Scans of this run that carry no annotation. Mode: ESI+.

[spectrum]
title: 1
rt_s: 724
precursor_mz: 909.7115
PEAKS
124.1226  6 | 207.1023  8
275.2059  7 | 333.1970  7
347.1671  5 | 525.3608  9
597.3972  5 | 629.4583  7
630.4622  5 | 639.4677  5
654.5101  7 | 671.5229  6
724.5183  7 | 779.6043  10
780.5787  9 | 781.5989  100
782.6003  47 | 783.5507  5
783.6033  14 | 819.6017  7
820.6021  7 | 909.7078  9

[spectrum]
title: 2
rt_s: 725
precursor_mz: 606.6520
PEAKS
124.1224  3 | 161.0821  2
191.0903  2 | 253.2600  3
267.1504  2 | 267.2617  6
284.3275  5 | 296.3236  5
299.3095  3 | 323.3246  6
324.3266  5 | 328.3548  5
340.3913  4 | 352.3855  14
356.3833  4 | 389.3816  2
437.1975  3 | 591.6668  2
603.6298  3 | 604.6353  3
604.6781  5 | 606.6506  100

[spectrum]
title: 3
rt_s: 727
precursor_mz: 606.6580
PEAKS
109.1026  2 | 114.1242  2
170.1947  2 | 175.0803  2
229.2719  2 | 267.2669  7
282.3150  3 | 284.3448  2
287.0483  2 | 296.3245  10
298.3494  3 | 323.3326  9
326.3745  3 | 328.3592  5
338.3729  3 | 340.3964  3
352.3980  9 | 389.2483  2
590.6511  5 | 590.6935  2
604.6597  4 | 606.6511  100

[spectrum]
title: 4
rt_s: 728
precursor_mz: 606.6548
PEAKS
184.0768  3 | 231.9760  3
267.2650  11 | 268.2701  3
269.2798  2 | 284.3279  3
296.3306  9 | 297.3386  3
298.3066  4 | 300.3290  4
323.3297  7 | 326.3729  3
327.3775  3 | 328.3662  6
340.3903  4 | 352.3956  11
356.3801  5 | 466.9200  3
590.6631  5 | 591.6624  2
604.6533  5 | 606.6528  100

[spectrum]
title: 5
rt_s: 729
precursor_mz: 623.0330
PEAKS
125.9943  7 | 269.9327  6
289.9390  6 | 291.9438  5
331.9502  8 | 351.9629  8
352.9461  6 | 353.9567  6
373.9643  6 | 393.9718  21
411.9777  5 | 413.9771  14
415.9704  14 | 455.9888  19
475.9924  27 | 477.9895  34
478.9785  7 | 540.0049  100
541.0121  9 | 558.0176  23
620.7037  41 | 623.0314  91

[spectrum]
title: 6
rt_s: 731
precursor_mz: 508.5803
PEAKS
254.2854  1 | 256.3018  1
257.3018  1 | 281.8076  1
284.3324  5 | 338.3852  1
356.3845  11 | 357.3799  2
371.8033  3 | 407.8143  1
425.8221  3 | 426.8313  1
443.8342  1 | 444.8463  1
445.8066  1 | 456.8453  1
481.8075  1 | 506.3353  1
506.5638  2 | 508.5770  100

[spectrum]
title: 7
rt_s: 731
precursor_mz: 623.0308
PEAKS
204.9737  5 | 274.9322  5
289.9424  6 | 291.9375  5
329.9574  5 | 331.9515  16
333.9487  7 | 351.9652  9
393.9695  18 | 413.9798  14
415.9705  20 | 455.9850  16
457.9822  6 | 475.9939  18
477.9896  35 | 478.9880  5
540.0066  100 | 541.0137  12
558.0151  30 | 620.6296  6
620.7070  29 | 623.0338  86

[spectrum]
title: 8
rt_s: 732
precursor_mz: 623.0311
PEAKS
245.9329  4 | 289.9420  5
290.9268  4 | 329.9579  4
331.9509  9 | 351.9587  5
353.9590  5 | 373.9670  4
393.9719  22 | 395.9633  4
413.9749  11 | 415.9700  14
455.9904  12 | 457.9860  6
475.9948  17 | 477.9883  35
540.0050  79 | 541.0076  13
558.0168  27 | 559.0115  5
620.7102  17 | 623.0330  100

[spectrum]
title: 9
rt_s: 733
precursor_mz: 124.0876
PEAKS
105.9555  3 | 107.0612  14
108.0753  2 | 109.0746  4
110.0699  2 | 121.0932  4
121.9709  3 | 122.0944  3
124.0882  100

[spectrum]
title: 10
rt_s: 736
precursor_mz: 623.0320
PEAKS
226.9523  8 | 269.9389  6
274.9371  5 | 287.9447  6
289.9413  7 | 331.9574  8
333.9517  7 | 351.9610  9
353.9589  8 | 393.9712  28
413.9782  17 | 415.9730  15
455.9893  26 | 457.9862  5
475.9909  24 | 477.9915  43
540.0069  100 | 541.0114  14
558.0177  35 | 559.0206  6
602.0285  5 | 623.0339  97

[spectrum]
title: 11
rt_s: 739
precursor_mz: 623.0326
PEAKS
248.9831  5 | 269.9392  6
287.9476  5 | 289.9433  5
290.9247  6 | 291.9355  6
331.9553  10 | 351.9608  10
352.9442  5 | 353.9558  6
393.9704  18 | 413.9761  10
415.9721  16 | 455.9864  19
457.9818  8 | 475.9938  18
477.9891  39 | 478.9883  6
540.0063  95 | 541.0080  8
558.0190  29 | 623.0311  100

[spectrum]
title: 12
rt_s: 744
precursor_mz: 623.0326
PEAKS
269.9359  5 | 287.9464  5
289.9436  9 | 291.9374  4
311.9456  5 | 331.9512  12
333.9492  5 | 351.9576  8
352.9447  5 | 353.9525  5
373.9633  5 | 393.9690  24
413.9756  17 | 415.9715  15
455.9857  19 | 457.9877  6
475.9949  22 | 477.9888  45
540.0054  100 | 541.0084  9
558.0172  30 | 623.0322  93

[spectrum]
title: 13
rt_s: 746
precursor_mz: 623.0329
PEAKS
245.9373  4 | 269.9361  6
287.9481  5 | 289.9409  7
290.9251  5 | 329.9559  4
331.9537  10 | 351.9607  10
353.9554  5 | 391.9791  4
393.9712  24 | 413.9745  16
415.9739  16 | 455.9876  22
457.9845  7 | 475.9944  23
477.9907  35 | 478.9856  4
540.0074  100 | 541.0072  11
558.0181  35 | 623.0330  91

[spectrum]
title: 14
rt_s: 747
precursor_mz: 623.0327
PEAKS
125.9923  4 | 289.9428  6
290.9290  4 | 291.9400  4
331.9530  11 | 351.9599  7
353.9553  5 | 373.9664  4
393.9700  22 | 395.9644  4
413.9776  12 | 415.9706  15
455.9869  19 | 457.9880  6
475.9953  23 | 477.9893  35
478.9879  4 | 540.0060  100
541.0074  13 | 558.0155  32
559.0181  4 | 623.0323  96

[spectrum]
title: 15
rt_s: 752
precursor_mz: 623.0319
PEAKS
269.9370  4 | 287.9466  5
289.9444  8 | 329.9590  4
331.9536  11 | 351.9602  7
353.9537  4 | 373.9643  4
393.9708  22 | 395.9675  4
413.9766  13 | 415.9717  13
455.9860  21 | 457.9853  7
475.9927  25 | 477.9887  38
478.9867  5 | 540.0059  100
541.0081  13 | 558.0156  33
559.0166  4 | 623.0320  97

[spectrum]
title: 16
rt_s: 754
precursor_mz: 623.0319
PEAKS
269.9375  4 | 287.9497  4
289.9455  6 | 290.9272  4
291.9379  4 | 329.9579  4
331.9544  13 | 351.9606  9
353.9554  5 | 373.9633  4
393.9696  22 | 395.9659  4
413.9774  14 | 415.9714  14
455.9878  19 | 457.9830  6
475.9932  23 | 477.9895  36
540.0066  100 | 541.0092  13
558.0176  34 | 623.0322  88

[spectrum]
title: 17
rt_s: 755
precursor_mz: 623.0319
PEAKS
125.9927  5 | 269.9361  4
289.9424  8 | 290.9260  4
331.9525  10 | 333.9478  5
351.9597  10 | 353.9541  6
393.9697  25 | 395.9632  4
413.9760  16 | 415.9717  15
455.9864  23 | 457.9809  7
475.9918  24 | 477.9881  36
478.9881  5 | 540.0050  100
541.0095  13 | 558.0154  37
559.0148  5 | 623.0312  93

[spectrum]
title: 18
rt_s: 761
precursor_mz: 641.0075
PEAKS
209.0337  7 | 210.9202  7
232.9274  10 | 266.8941  7
284.9129  7 | 360.3412  8
372.8946  8 | 393.9621  9
421.7752  7 | 450.7734  7
477.9947  10 | 484.8053  7
494.3985  8 | 512.4174  9
516.6755  8 | 517.9993  9
538.0034  7 | 562.0106  8
582.0139  8 | 602.0224  100
603.0275  23 | 622.0270  22

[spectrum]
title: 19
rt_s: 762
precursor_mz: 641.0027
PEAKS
145.0210  3 | 189.9659  4
204.8912  4 | 248.9834  4
250.9337  4 | 250.9544  6
266.9149  3 | 300.9381  4
328.0818  4 | 342.2515  4
414.9574  5 | 485.9348  4
540.0085  11 | 542.0052  5
544.7936  5 | 582.0239  8
582.4583  4 | 601.9189  4
602.0208  100 | 603.0293  10
622.0317  4 | 641.0045  9

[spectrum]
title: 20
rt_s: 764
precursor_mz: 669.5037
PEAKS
98.9933  5 | 316.9825  6
393.9607  4 | 395.9502  4
495.7066  3 | 499.6724  3
536.0073  4 | 540.0023  11
547.3895  5 | 582.0019  4
602.0274  26 | 603.0273  6
618.6031  4 | 622.0272  100
622.9697  4 | 623.0527  10
624.0388  6 | 629.6451  3
640.4507  4 | 649.0126  4
649.4911  5 | 656.9962  3

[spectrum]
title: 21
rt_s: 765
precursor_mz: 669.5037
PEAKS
155.0185  4 | 250.9360  8
367.8763  4 | 494.8277  5
520.1817  4 | 523.3844  4
540.0120  16 | 558.0247  4
602.0333  33 | 603.0206  11
619.1078  5 | 622.0322  100
622.9543  6 | 623.0438  23
624.0256  5 | 640.9824  6
641.0250  4 | 642.0127  6
649.0046  4 | 649.9825  4
651.5161  4 | 659.0754  4

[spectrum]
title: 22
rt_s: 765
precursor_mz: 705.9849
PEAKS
331.2154  6 | 343.2075  6
462.7079  6 | 518.0137  5
539.9993  7 | 578.7192  7
581.9692  5 | 582.0123  10
593.6216  6 | 602.0236  29
622.0375  19 | 623.0353  16
643.9454  7 | 644.0106  100
644.7105  6 | 645.0222  16
657.9833  6 | 664.9803  6
665.9763  5 | 677.9792  7
685.9758  7 | 705.9813  23

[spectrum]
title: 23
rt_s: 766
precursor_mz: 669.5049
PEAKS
162.9984  3 | 361.9554  3
423.3165  5 | 457.1407  3
520.0004  6 | 540.0098  14
558.0140  3 | 568.8687  3
582.0198  6 | 602.0264  31
603.0311  4 | 621.9407  3
622.0305  100 | 622.1926  3
623.0379  14 | 641.0151  3
641.5300  5 | 649.0073  3

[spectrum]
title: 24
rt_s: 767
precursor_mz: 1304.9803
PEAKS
526.4506  7 | 622.0383  48
623.0370  10 | 657.8186  8
683.9548  13 | 685.9306  7
701.8592  7 | 701.9623  100
702.9737  10 | 703.9690  24
711.9506  11 | 722.9618  8
724.9725  9 | 837.0834  7
846.0159  6 | 871.7639  7
898.5738  9 | 938.3472  7
948.8232  6 | 964.5363  7
1146.4984  6 | 1196.3313  6

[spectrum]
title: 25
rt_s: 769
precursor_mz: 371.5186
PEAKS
125.9910  30 | 136.9958  51
155.0033  69 | 156.9965  37
200.9671  25 | 228.9808  29
247.9346  77 | 265.9464  27
270.9772  48 | 271.9348  45
296.9409  43 | 303.3102  28
309.9506  25 | 311.9482  65
329.9560  35 | 331.9578  45
333.9471  50 | 353.9571  45
355.9581  100

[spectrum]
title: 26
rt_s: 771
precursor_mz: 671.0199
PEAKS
142.1200  6 | 229.0516  6
256.9763  8 | 333.9408  7
369.0104  7 | 500.9139  9
512.8539  6 | 540.0126  26
582.0237  15 | 584.4147  6
600.6562  7 | 601.9577  10
602.0244  100 | 603.0273  27
610.0463  6 | 622.0375  32
623.0309  24 | 641.0158  30
643.0008  9 | 648.9898  9
649.5017  7 | 657.9774  9

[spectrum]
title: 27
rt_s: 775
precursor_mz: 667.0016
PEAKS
252.9267  3 | 351.9915  4
366.8138  4 | 372.9339  4
457.9721  3 | 477.9930  4
495.9153  4 | 538.2332  4
540.0012  15 | 555.7078  5
582.0211  8 | 602.0201  27
603.0211  5 | 622.0285  100
623.0277  15 | 633.1612  3
640.9977  3 | 641.4932  3
648.9852  5

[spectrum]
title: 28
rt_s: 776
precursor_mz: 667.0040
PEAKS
220.9777  3 | 250.9352  3
337.2017  4 | 363.9424  4
380.8112  3 | 394.9480  4
477.9873  6 | 509.7962  3
540.0040  9 | 600.1138  3
602.0258  26 | 622.0292  100
623.0298  13 | 628.9744  3
640.9832  5 | 641.4971  3
648.9960  3

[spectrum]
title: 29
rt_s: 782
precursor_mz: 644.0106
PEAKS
140.9973  8 | 248.9771  8
270.9790  8 | 331.2059  8
373.9758  7 | 445.1808  6
455.9798  11 | 477.9847  9
517.9765  6 | 518.9991  6
522.0079  7 | 538.0368  8
540.0048  7 | 542.0005  16
562.0000  18 | 582.0173  22
602.0198  93 | 603.0368  19
604.0420  7 | 622.0284  15
639.8949  7 | 644.0133  100

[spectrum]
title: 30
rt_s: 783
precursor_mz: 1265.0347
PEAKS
430.9475  3 | 533.2557  4
622.0293  13 | 644.0176  100
645.0201  16 | 752.7065  4
769.6758  4 | 857.8365  3
1108.7306  4

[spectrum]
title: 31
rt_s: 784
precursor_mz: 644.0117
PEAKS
156.9732  6 | 186.9631  6
337.2020  7 | 351.9560  7
371.9743  7 | 410.9267  7
415.9546  10 | 488.4844  6
517.9970  13 | 522.0058  8
522.9849  7 | 540.0107  8
541.9984  8 | 561.9920  7
562.0248  12 | 582.0231  12
602.0231  84 | 603.0394  16
617.9780  10 | 637.9882  8
639.9757  10 | 644.0161  100

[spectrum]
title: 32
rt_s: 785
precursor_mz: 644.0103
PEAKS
109.9990  8 | 125.9976  7
156.9974  7 | 316.2445  7
337.2050  8 | 351.9521  11
393.9699  10 | 455.9927  12
517.9919  7 | 520.0034  7
533.9713  8 | 542.0071  12
562.0206  7 | 582.0173  13
599.9359  8 | 602.0201  100
603.0300  15 | 617.9712  8
637.9700  9 | 639.9489  8
639.9796  8 | 644.0087  94

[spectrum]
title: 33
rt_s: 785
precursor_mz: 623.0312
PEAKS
269.9349  4 | 289.9410  5
290.9265  4 | 291.9375  4
329.9583  4 | 331.9521  10
351.9572  7 | 353.9537  4
373.9620  4 | 393.9675  19
413.9745  13 | 415.9704  12
455.9838  18 | 457.9826  5
475.9899  21 | 477.9855  35
478.9882  4 | 540.0027  90
541.0063  12 | 558.0141  29
559.0175  3 | 623.0288  100

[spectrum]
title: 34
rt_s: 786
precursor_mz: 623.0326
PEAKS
269.9379  6 | 287.9467  5
289.9441  8 | 290.9260  6
329.9575  6 | 331.9541  15
351.9590  11 | 353.9558  5
373.9632  6 | 393.9694  25
395.9678  5 | 413.9774  19
415.9716  17 | 455.9878  22
457.9837  9 | 475.9931  25
477.9879  37 | 478.9847  6
540.0054  100 | 541.0076  13
558.0155  37 | 623.0302  80

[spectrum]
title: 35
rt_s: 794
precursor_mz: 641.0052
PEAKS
142.0767  4 | 374.9160  4
455.9822  5 | 477.9919  4
481.1512  5 | 520.0038  4
522.0075  6 | 582.0228  14
595.1270  5 | 599.9344  4
601.9460  13 | 602.0207  100
603.0211  8 | 641.0016  8

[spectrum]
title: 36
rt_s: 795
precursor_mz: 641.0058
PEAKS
373.9520  4 | 435.1596  4
454.0021  4 | 531.0535  4
538.0115  4 | 540.0018  12
544.7003  4 | 582.0147  7
601.9423  6 | 602.0273  100
603.0285  17 | 641.0096  12

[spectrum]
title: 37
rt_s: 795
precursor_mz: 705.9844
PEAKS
383.0378  6 | 409.9991  6
540.0092  5 | 582.0106  7
582.0460  9 | 602.0228  37
603.0255  6 | 622.0275  8
644.0084  100 | 645.0137  11
685.9745  8 | 703.9970  6

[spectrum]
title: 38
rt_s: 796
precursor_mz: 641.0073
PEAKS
308.9600  4 | 319.1932  3
475.9886  4 | 504.8802  3
514.3242  4 | 517.9886  5
519.1473  4 | 540.0073  8
582.0191  4 | 602.0245  100
602.3268  3 | 603.0318  21
604.0377  4 | 637.9834  6
641.0038  24

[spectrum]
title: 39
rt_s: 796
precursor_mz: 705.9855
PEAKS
189.9644  5 | 335.1795  5
540.0039  8 | 582.0208  8
602.0255  60 | 622.0496  6
623.9408  7 | 640.9829  6
644.0168  100 | 645.0139  22
657.9879  9 | 685.9642  9
686.1819  5 | 686.9553  5
705.9861  47

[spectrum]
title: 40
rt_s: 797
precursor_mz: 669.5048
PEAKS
354.9178  5 | 361.0280  5
395.9730  7 | 434.9772  6
455.9901  12 | 469.3562  6
478.0007  6 | 540.0174  15
544.0298  5 | 558.0229  6
582.0255  6 | 602.0208  30
603.0302  8 | 610.0931  5
622.0261  100 | 623.0310  16
649.4885  6 | 666.4097  6

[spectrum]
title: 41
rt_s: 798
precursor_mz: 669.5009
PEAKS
477.9833  5 | 488.8253  4
520.0088  6 | 539.9979  11
541.0070  6 | 602.0229  20
602.3708  5 | 603.0606  4
621.9626  6 | 622.0301  100
623.0360  12 | 637.9986  5
640.9863  5 | 641.4866  5
648.9827  10 | 650.9717  5

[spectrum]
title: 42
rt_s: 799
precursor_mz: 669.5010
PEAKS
246.9218  5 | 395.9671  5
539.0117  5 | 540.0086  8
540.9982  5 | 559.1235  5
582.0186  6 | 602.0195  20
603.0266  8 | 622.0258  100
623.0390  16 | 623.1675  5
624.0464  9 | 641.0212  5
642.4853  6

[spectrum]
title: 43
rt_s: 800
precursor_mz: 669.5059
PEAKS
333.0211  6 | 362.0832  5
415.2525  5 | 522.9915  5
540.0026  15 | 541.0051  7
601.9661  5 | 602.0248  30
622.0288  100 | 623.0353  10
628.9698  5

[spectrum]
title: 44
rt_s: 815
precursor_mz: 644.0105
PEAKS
207.9778  11 | 212.9170  8
371.9587  5 | 373.9627  5
417.9709  5 | 437.9880  6
455.9947  10 | 457.9669  7
477.9959  7 | 500.0037  6
518.0085  10 | 540.0009  5
542.0193  7 | 543.0360  6
562.0085  7 | 582.0205  12
602.0165  80 | 603.0222  9
617.9739  5 | 637.9574  9
639.9710  10 | 644.0011  100

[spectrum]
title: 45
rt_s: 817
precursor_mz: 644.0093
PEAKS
288.9375  5 | 309.9569  5
393.9768  5 | 394.9874  5
414.9560  5 | 456.0020  7
457.0044  4 | 477.9973  5
518.0045  15 | 538.0117  7
542.0120  7 | 582.0214  21
583.0274  6 | 586.6749  5
602.0282  81 | 603.0280  19
604.0291  6 | 617.9865  9
622.0294  8 | 637.9775  10
639.9738  7 | 644.0084  100

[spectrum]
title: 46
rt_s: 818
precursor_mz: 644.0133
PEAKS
106.9935  5 | 125.9948  5
308.9353  4 | 337.1947  5
456.9766  5 | 477.9975  5
489.7871  6 | 517.9994  8
535.2086  4 | 540.0050  5
562.0015  6 | 564.0049  5
582.0097  10 | 601.9069  5
602.0214  100 | 603.0249  19
604.0623  6 | 617.9456  6
622.0231  5 | 637.9594  8
639.9759  9 | 644.0081  94

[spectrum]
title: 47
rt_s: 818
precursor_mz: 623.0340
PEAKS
269.9351  4 | 287.9448  4
289.9421  6 | 290.9277  4
331.9510  10 | 333.9493  4
351.9580  8 | 353.9540  5
373.9626  4 | 393.9690  23
413.9752  12 | 415.9695  13
455.9860  18 | 457.9803  6
475.9914  21 | 477.9865  38
478.9865  4 | 540.0036  98
541.0059  13 | 558.0140  34
559.0143  4 | 623.0288  100

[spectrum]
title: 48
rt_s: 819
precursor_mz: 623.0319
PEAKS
269.9370  4 | 289.9432  6
290.9288  4 | 291.9395  4
329.9588  4 | 331.9541  10
333.9503  5 | 351.9602  9
353.9557  5 | 393.9707  23
395.9692  4 | 413.9741  16
415.9718  13 | 455.9868  20
457.9823  7 | 475.9943  23
477.9893  38 | 478.9854  6
540.0063  100 | 541.0095  12
558.0170  36 | 623.0337  92

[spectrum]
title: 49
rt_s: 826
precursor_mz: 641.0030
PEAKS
291.9547  6 | 311.0010  8
312.8840  5 | 329.9719  6
354.9239  7 | 455.9933  6
534.7963  6 | 540.0044  8
558.6713  6 | 601.9067  8
602.0219  100 | 603.0319  26
604.0241  7 | 622.0229  6
637.9832  12 | 641.0073  27

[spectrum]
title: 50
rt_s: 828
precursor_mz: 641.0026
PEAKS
501.9875  3 | 517.9913  5
538.0165  7 | 540.0301  4
542.0086  10 | 543.0156  3
561.9915  4 | 582.0135  3
602.0209  100 | 603.0286  12
622.0249  6 | 641.0027  8

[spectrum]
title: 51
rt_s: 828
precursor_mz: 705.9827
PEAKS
393.9793  5 | 549.9808  4
575.9584  7 | 582.0204  6
602.0234  49 | 622.0323  12
639.9539  4 | 644.0112  100
645.0052  14 | 666.9670  4
671.7747  4 | 680.0055  5
685.9789  7 | 705.9813  35

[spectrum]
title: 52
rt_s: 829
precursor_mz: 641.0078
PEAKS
268.9801  4 | 285.9819  3
311.0044  5 | 337.1998  3
353.9947  3 | 434.9684  3
455.9861  4 | 478.8022  3
487.9541  3 | 518.0096  5
537.0067  3 | 540.0161  8
541.0164  4 | 581.9135  3
582.0176  13 | 599.8824  4
602.0177  100 | 603.0213  24
637.9841  4

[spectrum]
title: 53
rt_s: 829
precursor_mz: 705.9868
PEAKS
289.9466  6 | 367.0070  6
435.9928  5 | 455.9901  6
513.8843  6 | 538.0173  5
602.0245  58 | 603.0206  8
622.0418  9 | 644.0091  100
644.9667  6 | 645.0135  18
646.0247  7 | 705.9810  63

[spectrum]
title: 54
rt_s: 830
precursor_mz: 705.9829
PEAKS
97.9927  6 | 257.0112  6
360.9412  5 | 525.6702  6
579.9395  6 | 582.0208  10
602.0229  100 | 603.0024  12
617.9708  6 | 622.0326  7
622.0977  6 | 644.0161  93
645.0201  21 | 646.0123  7
659.9723  7 | 665.9714  8
685.9704  20 | 687.9855  5
705.9845  58

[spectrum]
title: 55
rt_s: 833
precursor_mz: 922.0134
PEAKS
206.0170  6 | 234.0670  5
257.0133  5 | 280.9236  5
305.1748  8 | 461.1944  5
521.1190  5 | 522.8989  6
622.0312  13 | 644.0127  7
917.1734  5 | 922.0117  100

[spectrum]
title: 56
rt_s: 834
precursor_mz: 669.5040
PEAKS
168.0072  6 | 319.1809  5
437.9728  5 | 475.9483  5
539.9858  8 | 540.0103  9
541.0186  5 | 582.0377  7
602.0231  24 | 622.0301  100
623.0394  12 | 624.0370  11
628.9838  7 | 638.9955  6
641.0151  6 | 657.0020  9

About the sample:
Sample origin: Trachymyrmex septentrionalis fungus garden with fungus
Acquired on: maXis
Method: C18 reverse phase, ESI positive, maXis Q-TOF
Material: fungus garden
Extract: dichloromethane-methanol 2:1
Strain: JKS1884
Project: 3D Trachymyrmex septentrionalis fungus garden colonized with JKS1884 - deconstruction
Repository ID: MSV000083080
